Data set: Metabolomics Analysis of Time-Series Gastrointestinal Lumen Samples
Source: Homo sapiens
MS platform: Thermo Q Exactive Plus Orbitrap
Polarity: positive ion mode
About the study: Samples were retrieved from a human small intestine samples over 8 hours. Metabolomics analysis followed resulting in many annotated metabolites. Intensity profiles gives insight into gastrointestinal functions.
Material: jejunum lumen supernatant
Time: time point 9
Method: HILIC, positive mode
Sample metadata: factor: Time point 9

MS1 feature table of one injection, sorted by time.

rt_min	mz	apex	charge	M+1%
5.57	138.0917	1.9e6	1	11
5.57	448.3069	8.8e5	1	29
5.57	130.5867	2.6e5	-	-
5.57	206.0817	1.9e5	-	-
5.58	542.3255	1.0e6	1	32
5.58	430.2963	5.2e5	1	27
5.58	495.3809	4.7e5	-	-
5.59	144.9825	1.9e6	-	-
5.59	127.5867	3.1e5	-	-
5.59	195.1135	2.3e5	-	-
5.59	568.4104	2.1e5	-	-
5.59	468.3097	4.3e5	-	-
5.59	226.0830	3.1e5	-	-
5.59	360.1449	2.0e5	-	-
5.60	88.1123	1.1e6	-	-
5.60	508.3414	4.5e5	-	-
5.60	573.3585	2.4e5	-	-
5.60	492.3167	1.9e5	-	-
5.61	85.1320	1.0e6	-	-
5.61	194.1180	9.6e5	-	-
5.61	214.1485	6.6e5	-	-
5.61	439.3654	4.1e5	-	-
5.61	214.0292	3.7e5	-	-
5.62	554.3943	2.4e6	1	31
5.62	124.0827	2.2e6	-	-
5.62	124.0857	1.4e6	-	-
5.62	124.3335	6.0e5	-	-
5.62	540.3787	4.4e5	-	-
5.62	124.3364	4.0e5	-	-
5.62	184.0738	3.8e5	-	-
5.62	534.2966	3.0e5	-	-
5.62	125.0001	2.5e5	-	-
5.62	78.0422	2.3e5	-	-
5.62	98.9844	2.2e5	-	-
5.62	142.1595	1.9e5	-	-
5.62	86.0966	1.9e5	-	-
5.63	60.0447	1.0e6	-	-
5.63	503.3156	2.9e5	-	-
5.63	358.2709	1.8e6	1	18
5.63	247.1184	9.5e5	-	-
